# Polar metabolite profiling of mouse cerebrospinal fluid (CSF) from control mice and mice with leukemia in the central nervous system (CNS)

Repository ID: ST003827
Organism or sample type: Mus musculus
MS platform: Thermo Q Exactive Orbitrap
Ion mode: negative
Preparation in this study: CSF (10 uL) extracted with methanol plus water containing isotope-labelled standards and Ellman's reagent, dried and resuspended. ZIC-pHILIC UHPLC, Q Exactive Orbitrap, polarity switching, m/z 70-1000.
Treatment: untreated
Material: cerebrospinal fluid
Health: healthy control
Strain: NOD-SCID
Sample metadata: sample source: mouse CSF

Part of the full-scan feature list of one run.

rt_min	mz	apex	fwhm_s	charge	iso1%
9.99	174.077	1.8e6	355	-	-
9.99	144.030	1.4e6	97	-	-
9.99	492.078	1.4e6	7	-	-
9.99	202.036	1.1e6	16	-	-
9.99	272.041	1.0e6	24	1	6
9.99	232.047	9.8e5	21	-	-
9.99	502.981	8.5e5	9	-	-
9.99	374.054	7.8e5	21	-	-
9.99	453.089	7.1e5	18	-	-
9.99	191.011	6.8e5	24	-	-
9.99	117.037	5.6e5	61	-	-
9.99	505.065	5.5e5	24	-	-
9.99	461.075	5.0e5	10	-	-
9.99	406.993	4.7e5	13	-	-
9.99	152.996	4.6e5	18	-	-
9.99	326.110	4.4e5	18	-	-
10.01	405.030	1.7e6	11	-	-
10.02	425.004	3.5e6	11	1	19
10.02	336.047	3.4e6	54	-	-
10.02	477.070	2.5e6	13	-	-
10.02	118.999	1.9e6	16	-	-
10.02	137.041	1.8e6	13	-	-
10.02	362.042	1.6e6	36	-	-
10.02	302.052	1.2e6	27	-	-
10.02	132.030	1.2e6	18	-	-
10.02	188.057	1.2e6	14	-	-
10.02	361.023	1.0e6	32	-	-
10.02	437.084	9.7e5	12	-	-
10.02	294.994	8.7e5	13	-	-
10.02	295.067	7.4e5	40	-	-
10.02	191.029	6.4e5	8	-	-
10.02	304.061	5.3e5	14	-	-
10.02	193.062	4.5e5	13	-	-
10.05	321.083	1.2e6	35	-	-
10.05	332.063	9.7e5	21	-	-
10.05	508.054	6.6e5	11	1	42
10.05	345.047	5.4e5	50	-	-
10.05	418.044	4.8e5	13	-	-
10.07	261.062	3.8e6	22	-	-
10.07	503.055	2.9e6	13	1	18
10.07	364.070	1.5e6	16	1	36
10.07	213.002	1.4e6	14	-	-
10.07	307.031	9.0e5	16	-	-
10.07	369.004	6.4e5	12	-	-
10.07	277.046	5.1e5	14	-	-
10.07	100.988	5.0e5	10	-	-
10.09	506.059	5.0e6	13	1	19
10.09	439.110	1.7e6	31	-	-
10.09	361.042	1.1e6	25	-	-
10.09	415.053	5.6e5	27	-	-
10.10	251.052	1.9e6	14	-	-
10.10	207.051	5.7e5	14	-	-
10.12	341.110	1.9e6	13	-	-
10.13	171.007	5.0e6	13	-	-
10.13	279.940	3.8e6	19	-	-
10.13	221.031	1.9e6	18	-	-
10.13	212.020	1.5e6	14	-	-
10.13	291.084	1.4e6	10	-	-
10.13	181.014	1.1e6	40	-	-
10.13	465.089	9.1e5	18	-	-
10.13	398.055	8.9e5	11	-	-
10.13	246.062	6.0e5	24	-	-
10.13	137.025	5.5e5	54	-	-
10.13	469.084	4.6e5	15	-	-
10.13	204.088	4.5e5	14	-	-
10.13	70.030	4.5e5	45	-	-
10.15	297.026	2.5e6	15	1	16
10.15	213.982	1.9e6	97	-	-
10.15	198.041	1.3e6	19	-	-
10.15	359.063	1.1e6	16	-	-
10.15	329.052	1.0e6	16	1	19
10.15	189.052	9.5e5	45	-	-
10.15	458.041	7.3e5	40	1	25
10.15	268.030	5.9e5	7	-	-
10.15	135.025	5.7e5	10	-	-
10.15	262.065	5.3e5	19	-	-
10.15	201.004	4.9e5	14	-	-
10.15	225.041	4.8e5	18	-	-
10.18	371.048	1.2e6	21	-	-
10.18	276.073	9.0e5	18	-	-
10.18	403.052	8.3e5	18	1	8
10.18	197.978	7.7e5	29	-	-
10.18	137.035	6.9e5	13	-	-
10.18	279.948	6.4e5	19	-	-
10.18	191.012	6.3e5	35	-	-
10.18	226.036	5.5e5	10	-	-
10.20	223.046	1.8e6	12	-	-
10.20	357.047	1.0e6	22	-	-
10.21	133.014	2.7e6	14	-	-
10.21	289.057	1.6e6	13	-	-
10.21	421.044	4.6e5	22	-	-
10.26	127.999	3.2e6	33	-	-
10.26	274.105	3.0e6	11	1	13
10.26	210.029	2.1e6	13	-	-
10.26	382.081	1.2e6	10	1	19
10.26	262.057	1.0e6	10	-	-
10.26	355.052	1.0e6	16	-	-
10.26	419.084	8.8e5	18	-	-
10.26	291.053	6.6e5	16	-	-
10.26	100.988	6.6e5	11	-	-
